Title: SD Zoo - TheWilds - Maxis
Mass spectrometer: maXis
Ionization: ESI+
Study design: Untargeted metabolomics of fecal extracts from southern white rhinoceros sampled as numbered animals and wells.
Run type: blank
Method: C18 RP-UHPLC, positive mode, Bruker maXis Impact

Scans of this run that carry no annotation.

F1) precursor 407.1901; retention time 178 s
Big peaks at m/z 349.1844 407.1897.
Mid-size peaks at m/z 350.1970.
Small peaks at m/z 131.0052.

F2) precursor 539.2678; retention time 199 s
Big peaks at m/z 539.2669.
Mid-size peaks at m/z 481.2682.
Small peaks at m/z 185.0594.

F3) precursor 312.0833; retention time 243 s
Big peaks at m/z 108.0447 156.0115 156.0775.
Mid-size peaks at m/z 92.0499 154.0626 155.0703 157.0815 173.0587 218.0232 245.1023.
Small peaks at m/z 127.0480 131.0040 141.0524.

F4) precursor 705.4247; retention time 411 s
Big peaks at m/z 705.4225.
Mid-size peaks at m/z 97.0658.
Small peaks at m/z 133.0864 327.1519.

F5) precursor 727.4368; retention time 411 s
Big peaks at m/z 727.4359.
Mid-size peaks at m/z 133.0867.
Small peaks at m/z 123.0412 179.1053 197.0743 293.1322 333.2148 367.1746 426.2144 557.3013.

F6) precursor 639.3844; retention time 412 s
Big peaks at m/z 639.3826.
Mid-size peaks at m/z 123.0399 237.1137.
Small peaks at m/z 195.0992 279.1169 309.1661 341.1581 467.2668.

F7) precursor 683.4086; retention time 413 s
Big peaks at m/z 683.4077.
Mid-size peaks at m/z 123.0416 209.0769 681.3882.
Small peaks at m/z 132.9913 137.0582 151.0739 197.0744 223.0980 293.1370 307.1560 395.2747 457.2060.

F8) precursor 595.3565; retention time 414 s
Big peaks at m/z 595.3583.
Mid-size peaks at m/z 133.0867 137.0587 181.0848 237.1072 237.1446 293.1404 295.1525 311.1563 323.1480.

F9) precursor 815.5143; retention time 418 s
Big peaks at m/z 815.5119.
Mid-size peaks at m/z 123.0440 237.1100 265.1387 311.1829.
Small peaks at m/z 195.1014.

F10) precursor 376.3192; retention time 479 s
Big peaks at m/z 376.3188.
Mid-size peaks at m/z 123.0824 321.1295.

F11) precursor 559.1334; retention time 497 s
Big peaks at m/z 559.1312.
Mid-size peaks at m/z 123.0406 137.0583 179.1019 181.0876 195.1012 197.0789 209.0727 237.1079 251.1238 255.1186 269.1344 295.1497 309.1662 367.2080 557.2938.
Small peaks at m/z 123.1170 131.0857 238.1065 253.1487 283.1144 369.1837.

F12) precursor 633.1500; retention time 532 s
Big peaks at m/z 633.1509.
Mid-size peaks at m/z 123.0418 137.0567 181.0846 197.0796 211.0908 235.1308 237.1123 255.1222 355.0712.
Small peaks at m/z 177.0883 209.0800 223.0922 239.0916 253.1043 295.1549 313.1629 321.1257 325.1528 357.0698 373.1035 631.3400.

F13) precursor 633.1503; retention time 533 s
Big peaks at m/z 633.1509.
Mid-size peaks at m/z 123.0414 137.0574 179.0679 181.0847 191.0672 195.1004 197.0750 211.0916 223.0660 237.1110 253.1487 267.1202 295.1548 311.1487 313.1242 323.1465 329.1554 357.0673 367.2071 631.3330.
Small peaks at m/z 255.1227.

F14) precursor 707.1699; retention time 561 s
Big peaks at m/z 707.1682.
Mid-size peaks at m/z 137.0585 181.0829 329.1570.
Small peaks at m/z 123.0414 184.8863 193.0825 195.0979 197.0774 223.0633 223.0929 251.1276 255.1202 267.1186 293.1335 295.1583 309.1271 309.1669 311.1443 351.1785 401.2141 705.3658.

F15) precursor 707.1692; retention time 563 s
Big peaks at m/z 707.1682.
Mid-size peaks at m/z 123.0428 193.0831 211.0967 237.1087 251.1287 255.1199 267.1213 269.1389 341.1591 705.3748.
Small peaks at m/z 124.0872 137.0591 181.0836 191.0288 195.0994 200.9518 253.1036 295.1479 311.1466 367.1714 383.2056.

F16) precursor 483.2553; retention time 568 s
Big peaks at m/z 123.0418 137.0583 179.0698 181.0823 195.1004 237.1099 295.1525.
Mid-size peaks at m/z 121.0635 177.0889 179.1037 193.0857 209.0813 221.1159 223.0934 235.1308 251.1254 293.1339 309.1660 351.1779 423.1963 481.2393 483.2602.

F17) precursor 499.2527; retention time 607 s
Big peaks at m/z 123.0432 179.0691 181.0836 195.0997 197.0776 209.0789 223.0951 235.1302 237.1110 251.1252 255.1185 295.1531 309.1655.
Mid-size peaks at m/z 137.0564 165.0526 177.0918 193.0850 253.1405 267.1200 311.1482 497.2703 499.2513.

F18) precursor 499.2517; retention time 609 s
Big peaks at m/z 123.0421 137.0582 179.0692 181.0838 195.0988 197.0777 235.1320 237.1100 251.1247 295.1503 369.1855 497.2698.
Mid-size peaks at m/z 158.9643 163.0719 179.1055 183.0626 193.0829 223.0943 253.1396 309.1671 311.1454 499.2538.

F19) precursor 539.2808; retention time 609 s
Big peaks at m/z 123.0421 181.0820 195.0993 237.1094 251.1261 293.1372 295.1553 351.1797 539.2796.
Mid-size peaks at m/z 137.0589 177.0889 179.0702 193.0832 200.9511 209.0789 221.1150 223.0944 235.1293 267.1205 311.1461 409.2226 537.2577.

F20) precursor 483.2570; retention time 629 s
Big peaks at m/z 123.0424 179.0682 181.0833 195.1003 209.0782 237.1104 295.1492 483.2519.
Mid-size peaks at m/z 137.0574 177.0914 193.0849 197.0781 221.1148 223.0930 235.1319 238.1155 251.1275 255.1211 351.1787 353.1937 481.2432 481.2748.

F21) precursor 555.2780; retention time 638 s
Big peaks at m/z 123.0422 137.0575 181.0849 195.0992 197.0791 237.1107 251.1249 295.1509 309.1702 311.1456 553.3017.
Mid-size peaks at m/z 179.0680 193.0854 216.9237 223.0949 226.9521 235.1288 239.0889 253.1395 295.1162 307.1500 325.1600.

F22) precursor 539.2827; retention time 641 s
Big peaks at m/z 123.0418 179.0678 181.0836 193.0871 195.0998 209.0797 223.0972 235.1316 237.1099 251.1259 293.1364 295.1503 351.1770 539.2838.
Mid-size peaks at m/z 137.0585 197.0779 200.9543 253.1418 282.2798 309.1700 409.2169 537.2645.

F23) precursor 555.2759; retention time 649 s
Big peaks at m/z 123.0428 137.0584 181.0835 193.0834 195.0995 197.0796 209.0780 237.1102 251.1236 295.1526 553.2964.
Mid-size peaks at m/z 90.9763 158.9648 177.0883 179.0696 221.1154 223.0935 226.9523 235.1289 253.1068 311.1454 325.1604.

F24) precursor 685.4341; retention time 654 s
Big peaks at m/z 685.4344.
Mid-size peaks at m/z 123.0423 181.0854 195.0992 209.0793 237.1106 295.1526.
Small peaks at m/z 137.0595 158.9645 197.0790 216.9221 223.0941 226.9514 255.1227 267.1220 311.1447 325.1611 329.1566 367.1694 369.1886 381.1879 385.1823.

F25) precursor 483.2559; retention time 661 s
Big peaks at m/z 123.0420 179.0675 181.0842 195.0996 237.1107 295.1513.
Mid-size peaks at m/z 121.0618 137.0564 177.0877 197.0799 209.0807 221.1160 223.0939 235.1318 251.1270 293.1382 309.1662 351.1786 353.1942 481.2414 481.2771 483.2565.

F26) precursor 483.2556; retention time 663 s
Big peaks at m/z 123.0416 179.0685 181.0839 237.1101 295.1516.
Mid-size peaks at m/z 137.0571 179.1037 193.0842 195.0996 197.0789 209.0776 209.1136 223.0955 235.1316 238.1140 251.1256 253.1390 309.1685 351.1760 353.1917 481.2688 483.2529.

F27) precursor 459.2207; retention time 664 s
Big peaks at m/z 123.0414 137.0579 197.0788 237.1098 255.1236.
Mid-size peaks at m/z 121.0634 165.0541 177.0892 179.0648 181.0832 183.0642 195.1027 209.0775 211.0951 223.0944 267.1206 269.1382 271.1154 295.1513 311.1490 329.1582 457.2945.

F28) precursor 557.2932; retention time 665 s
Big peaks at m/z 123.0428 137.0584 158.9634 179.0683 181.0837 193.0831 195.0996 223.0938 226.9504 235.1310 237.1111 251.1227 253.1417 295.1497 309.1646 311.1458 367.2118 557.2888.
Mid-size peaks at m/z 197.0774 211.0925 281.1384 555.2774.

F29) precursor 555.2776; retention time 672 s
Big peaks at m/z 123.0425 137.0566 158.9643 181.0836 197.0792 237.1106 251.1255 295.1533 309.1663.
Mid-size peaks at m/z 193.0846 195.0979 209.0782 216.9216 221.1148 223.0922 226.9522 235.1330 253.1403 311.1468 351.1767 553.2889 555.2819.

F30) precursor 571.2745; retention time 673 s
Big peaks at m/z 123.0428 137.0579 181.0845 193.0826 195.1001 197.0781 209.0789 237.1097 295.1525 311.1459 569.2860.
Mid-size peaks at m/z 158.9636 165.0517 211.0928 221.1154 223.0933 239.1252 251.1262 253.1045 255.1201 325.1631 329.1599.
